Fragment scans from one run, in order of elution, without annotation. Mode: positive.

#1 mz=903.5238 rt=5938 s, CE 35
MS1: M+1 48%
vs [>50%]: 471.356, 496.498, 575.583. s [20-50%]: 557.490, 885.596. m [5-20%]: 419.332, 453.375, 497.571, 539.626, 635.356, 703.408, 721.251, 739.402, 858.425, 867.467, 884.553. w [<5%]: 325.273, 385.379, 407.383, 451.224, 473.301, 532.523, 555.736, 573.555, 607.287, 618.466, 636.638, 645.641, 759.568, 761.789, 777.740, 799.790, 802.513, 811.446, 857.520, 874.008.

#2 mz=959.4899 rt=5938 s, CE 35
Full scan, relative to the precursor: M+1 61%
vs [>50%]: 795.512. s [20-50%]: 471.234. m [5-20%]: 527.395. w [<5%]: 940.675.

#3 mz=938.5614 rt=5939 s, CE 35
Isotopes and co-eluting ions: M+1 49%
vs [>50%]: 903.553. s [20-50%]: 902.882, 920.541. m [5-20%]: 417.135, 431.066, 487.450, 575.492, 619.465, 629.670, 655.693, 656.646, 724.060, 739.321, 743.759, 748.811, 810.351, 837.560, 867.537, 877.783, 884.951, 895.822, 919.690. w [<5%]: 439.495, 466.298, 490.831, 669.426, 700.232, 709.609, 767.718, 773.685, 821.543, 854.979, 868.779, 885.643, 891.461, 900.301.

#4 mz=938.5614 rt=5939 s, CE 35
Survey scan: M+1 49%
vs [>50%]: 903.560. s [20-50%]: 902.912. m [5-20%]: 739.572, 885.357. w [<5%]: 575.596, 738.883.

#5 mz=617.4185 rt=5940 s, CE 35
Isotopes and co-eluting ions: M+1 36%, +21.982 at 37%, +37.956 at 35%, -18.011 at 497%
vs [>50%]: 598.457. s [20-50%]: 599.485. m [5-20%]: 233.190, 255.217, 261.171, 390.346, 430.407, 524.442, 558.489, 559.521, 580.432. w [<5%]: 194.920, 209.169, 221.206, 225.169, 237.226, 247.269, 285.292, 299.216, 300.296, 311.331, 312.218, 313.260, 317.311, 323.031, 364.328, 378.366, 381.278, 391.391, 429.295, 448.430, 473.490, 506.566, 540.488, 557.508, 562.425.

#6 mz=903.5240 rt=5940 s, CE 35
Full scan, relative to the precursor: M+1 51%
vs [>50%]: 471.410, 496.447, 575.520. s [20-50%]: 557.567. m [5-20%]: 419.432, 453.358, 497.519, 635.375, 693.564, 703.596, 721.371, 738.940, 739.618, 867.642, 884.737, 885.508. w [<5%]: 293.073, 367.297, 473.167, 481.312, 539.295, 542.277, 573.687, 577.528, 582.311, 683.575, 699.398, 714.932, 732.466, 737.514, 747.546, 776.034, 816.906, 825.654, 856.396, 859.353.

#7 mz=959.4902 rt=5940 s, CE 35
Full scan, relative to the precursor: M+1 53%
vs [>50%]: 795.545. s [20-50%]: 471.362. m [5-20%]: 527.257. w [<5%]: 940.410.

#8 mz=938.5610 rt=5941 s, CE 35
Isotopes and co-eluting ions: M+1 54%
vs [>50%]: 903.481. s [20-50%]: 919.694. m [5-20%]: 417.224, 431.656, 453.331, 471.563, 575.392, 595.497, 647.855, 657.759, 685.658, 727.594, 803.293, 867.722, 892.573, 893.573, 902.384, 920.899, 921.523. w [<5%]: 502.126, 548.892, 555.709, 557.836, 583.835, 589.728, 609.473, 677.644, 721.740, 744.015, 752.001, 754.825, 796.473, 799.776, 823.061, 878.126, 885.852.

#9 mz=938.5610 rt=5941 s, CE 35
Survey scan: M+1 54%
vs [>50%]: 903.457. m [5-20%]: 739.271, 902.851. w [<5%]: 471.451, 575.604, 721.570, 885.335.

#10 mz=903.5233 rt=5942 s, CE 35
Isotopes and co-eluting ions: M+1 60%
vs [>50%]: 471.468, 575.535. s [20-50%]: 496.416, 557.541, 635.295, 885.368. m [5-20%]: 325.242, 453.358, 497.237, 703.624, 721.504, 739.506, 857.681, 884.656. w [<5%]: 400.468, 419.452, 433.218, 473.269, 497.840, 501.240, 539.807, 565.693, 573.305, 603.942, 607.484, 693.501, 715.506, 722.895, 731.677, 797.832, 816.683, 841.909, 843.054, 856.715, 873.700, 885.999.

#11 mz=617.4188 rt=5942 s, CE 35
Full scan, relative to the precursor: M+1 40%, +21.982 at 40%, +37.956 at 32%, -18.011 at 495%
vs [>50%]: 598.477. s [20-50%]: 558.469, 599.465. m [5-20%]: 221.123, 233.159, 260.978, 273.294, 363.214, 429.407, 430.333, 444.454, 557.549, 559.360, 580.390. w [<5%]: 230.950, 255.215, 278.329, 287.289, 297.178, 299.319, 300.123, 330.136, 334.292, 345.177, 374.373, 378.381, 390.463, 391.441, 409.199, 427.303, 441.279, 448.251, 506.112, 524.557, 588.671, 600.451.

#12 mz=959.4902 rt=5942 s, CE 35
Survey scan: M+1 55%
vs [>50%]: 795.530. s [20-50%]: 527.316. m [5-20%]: 471.287, 940.694. w [<5%]: 357.303, 389.339, 415.507, 444.076, 505.270, 581.203, 610.766, 612.548, 741.924, 941.748.

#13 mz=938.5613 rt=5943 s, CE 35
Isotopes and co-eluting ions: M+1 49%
vs [>50%]: 903.292. s [20-50%]: 920.739. m [5-20%]: 351.175, 416.860, 418.311, 487.398, 557.320, 560.602, 575.245, 589.219, 626.692, 685.839, 699.201, 721.399, 739.326, 811.006, 826.500, 839.857, 885.604, 891.851, 919.568. w [<5%]: 396.750, 513.232, 577.747, 591.519, 617.319, 625.586, 635.338, 643.417, 700.309, 720.390, 787.508, 819.363, 824.538, 856.299, 899.438.

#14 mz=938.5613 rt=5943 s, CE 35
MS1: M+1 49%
vs [>50%]: 903.525. m [5-20%]: 739.477, 885.366, 902.842. w [<5%]: 575.406, 721.466.

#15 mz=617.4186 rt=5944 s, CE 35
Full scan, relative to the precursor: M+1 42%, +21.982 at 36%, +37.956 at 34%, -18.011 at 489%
vs [>50%]: 598.531. s [20-50%]: 558.468, 599.559. m [5-20%]: 221.149, 299.248, 364.128, 390.315, 430.404, 559.551, 580.515. w [<5%]: 195.105, 233.151, 235.220, 246.303, 255.246, 260.996, 273.288, 285.255, 288.177, 311.229, 323.273, 360.431, 377.412, 378.376, 381.290, 395.387, 429.431, 431.458, 446.756, 448.219, 455.427, 498.438, 540.447, 555.554, 557.744, 588.630.

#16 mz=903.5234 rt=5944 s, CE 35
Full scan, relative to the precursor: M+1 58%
vs [>50%]: 471.466, 496.418, 575.588. s [20-50%]: 557.469, 885.558. m [5-20%]: 419.335, 453.297, 497.505, 539.579, 635.480, 703.638, 721.498, 739.497, 843.509, 867.261, 884.413. w [<5%]: 391.277, 420.331, 489.554, 573.557, 574.498, 591.545, 602.268, 683.440, 693.681, 712.841, 717.448, 730.850, 760.799, 766.742, 809.642, 856.292, 857.144, 858.830, 875.118, 886.972.

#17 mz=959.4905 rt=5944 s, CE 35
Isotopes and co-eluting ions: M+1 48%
vs [>50%]: 795.570. m [5-20%]: 471.278, 527.317, 912.755, 940.658. w [<5%]: 750.399, 898.898, 922.744, 941.717, 943.864.

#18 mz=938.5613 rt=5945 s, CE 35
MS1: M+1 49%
vs [>50%]: 903.392. m [5-20%]: 417.255, 471.466, 508.497, 553.477, 607.637, 627.904, 641.468, 685.471, 687.030, 851.895, 880.159, 902.316, 919.624, 920.579. w [<5%]: 468.421, 511.427, 519.651, 575.216, 585.548, 628.698, 665.488, 720.027, 721.498, 736.847, 739.070, 754.403, 777.601, 786.594, 823.827, 834.283, 885.356, 891.651, 895.021, 904.022, 906.039.

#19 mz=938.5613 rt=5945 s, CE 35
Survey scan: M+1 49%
vs [>50%]: 903.520. m [5-20%]: 739.512, 902.780. w [<5%]: 575.540, 721.565, 885.584.

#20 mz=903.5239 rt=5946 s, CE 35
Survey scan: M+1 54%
vs [>50%]: 471.319, 575.433. s [20-50%]: 496.458, 557.521, 885.569. m [5-20%]: 419.362, 453.475, 635.360, 693.629, 703.518, 721.643, 739.455, 884.908. w [<5%]: 307.260, 474.496, 497.444, 498.552, 539.667, 543.452, 573.528, 590.050, 621.690, 685.420, 819.754, 842.676, 843.753, 856.932, 866.862, 867.613.

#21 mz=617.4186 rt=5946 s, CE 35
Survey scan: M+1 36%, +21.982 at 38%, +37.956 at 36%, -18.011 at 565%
vs [>50%]: 598.495. s [20-50%]: 599.462. m [5-20%]: 429.362, 430.439, 524.441, 558.489, 580.311. w [<5%]: 211.137, 221.031, 223.219, 224.168, 233.165, 261.208, 262.188, 287.170, 300.067, 323.206, 328.173, 364.330, 378.350, 381.303, 391.377, 398.900, 431.463, 432.454, 448.374, 455.485, 479.446, 498.477, 510.487, 525.530, 556.682, 557.577, 559.552, 574.402, 581.581.

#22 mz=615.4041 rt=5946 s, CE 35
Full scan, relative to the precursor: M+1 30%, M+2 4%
vs [>50%]: 597.412. s [20-50%]: 429.407, 557.461. m [5-20%]: 221.118, 261.115, 285.247, 363.248, 445.406, 583.248. w [<5%]: 197.130, 209.082, 233.077, 235.199, 273.203, 275.299, 287.176, 299.249, 311.252, 321.314, 337.338, 347.116, 351.228, 377.303, 389.368, 411.218, 415.309, 431.372, 497.376, 509.406, 513.500, 521.404, 523.359, 539.518, 555.440, 579.568, 598.276.

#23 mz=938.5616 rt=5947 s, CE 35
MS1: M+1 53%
vs [>50%]: 903.445. s [20-50%]: 920.534. m [5-20%]: 339.233, 417.074, 431.141, 471.413, 631.585, 707.836, 727.974, 739.615, 825.881, 885.153, 893.996, 902.374. w [<5%]: 318.823, 451.244, 587.496, 591.499, 607.543, 612.790, 651.666, 656.025, 685.932, 724.643, 752.048, 753.979, 761.390, 777.659, 822.689, 827.770, 830.697, 857.786, 878.312, 894.967, 909.819, 919.843.

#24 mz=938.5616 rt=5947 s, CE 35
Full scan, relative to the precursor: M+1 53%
vs [>50%]: 903.374. m [5-20%]: 739.529, 885.388. w [<5%]: 575.514, 721.380.

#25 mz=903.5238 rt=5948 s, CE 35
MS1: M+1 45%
vs [>50%]: 471.438, 575.445. s [20-50%]: 496.492, 557.565, 885.141. m [5-20%]: 419.421, 453.378, 497.442, 635.590, 703.431, 721.436, 739.362, 740.206, 867.517. w [<5%]: 323.162, 325.033, 373.284, 590.365, 676.701, 690.840, 693.821, 734.003, 807.854, 817.632, 818.714, 824.240, 839.669, 856.993, 857.966.

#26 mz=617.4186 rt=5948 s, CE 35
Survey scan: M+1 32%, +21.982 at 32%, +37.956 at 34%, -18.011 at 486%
vs [>50%]: 598.448. s [20-50%]: 599.571. m [5-20%]: 221.225, 261.251, 285.182, 378.402, 430.408, 431.348, 446.516, 557.763, 558.590, 559.490, 580.511. w [<5%]: 209.089, 225.235, 233.286, 245.993, 247.114, 263.267, 271.230, 299.344, 312.225, 325.369, 371.679, 390.340, 391.653, 394.457, 407.425, 445.257, 448.338, 498.408, 516.414, 524.411, 525.514, 573.570, 581.631.

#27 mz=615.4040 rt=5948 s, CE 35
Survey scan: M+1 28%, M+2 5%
vs [>50%]: 597.355. s [20-50%]: 557.412. m [5-20%]: 261.017, 301.162, 311.349, 353.179, 429.247, 583.290. w [<5%]: 195.189, 209.171, 221.099, 263.243, 287.173, 297.169, 299.306, 309.140, 321.289, 327.388, 351.095, 363.298, 371.315, 377.323, 391.430, 407.269, 411.374, 414.833, 415.456, 445.493, 447.318, 515.372, 523.582, 555.557, 573.259, 579.489, 584.474, 598.302.

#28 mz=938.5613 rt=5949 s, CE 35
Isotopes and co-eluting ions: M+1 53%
vs [>50%]: 903.563, 919.776. s [20-50%]: 739.295, 902.951. m [5-20%]: 417.303, 431.223, 434.307, 435.223, 436.015, 452.514, 511.444, 575.519, 608.700, 612.624, 624.329, 625.861, 643.576, 655.471, 668.579, 671.674, 697.219, 725.722, 730.569, 731.705, 753.158, 774.648, 784.902, 797.588, 848.099, 891.322, 892.344, 894.006, 894.964, 901.757, 920.723. w [<5%]: 527.806.

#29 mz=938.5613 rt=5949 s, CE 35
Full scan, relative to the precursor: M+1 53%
vs [>50%]: 903.350. m [5-20%]: 739.501. w [<5%]: 885.330.

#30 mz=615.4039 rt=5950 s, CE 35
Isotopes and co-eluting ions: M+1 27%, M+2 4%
vs [>50%]: 597.430. s [20-50%]: 429.462. m [5-20%]: 221.150, 261.281, 363.367, 447.314, 523.299, 539.476, 557.440, 579.559, 583.345. w [<5%]: 181.155, 209.124, 223.061, 233.223, 247.125, 263.280, 273.225, 275.195, 285.229, 287.295, 299.284, 311.324, 343.350, 353.279, 377.331, 387.409, 389.461, 399.297, 415.320, 417.016, 445.319, 491.515, 497.487, 509.309, 555.667.

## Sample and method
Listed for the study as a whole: Petroselinum crispum, blank sample
Acquired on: LTQ-FT (Thermo Fisher Scientific)
Sample: tissue: shoot; organism: Petroselinum crispum; treatment: cultivation shelf grown; cultivar: Paramount
Project: LC-MS analysis of parsley
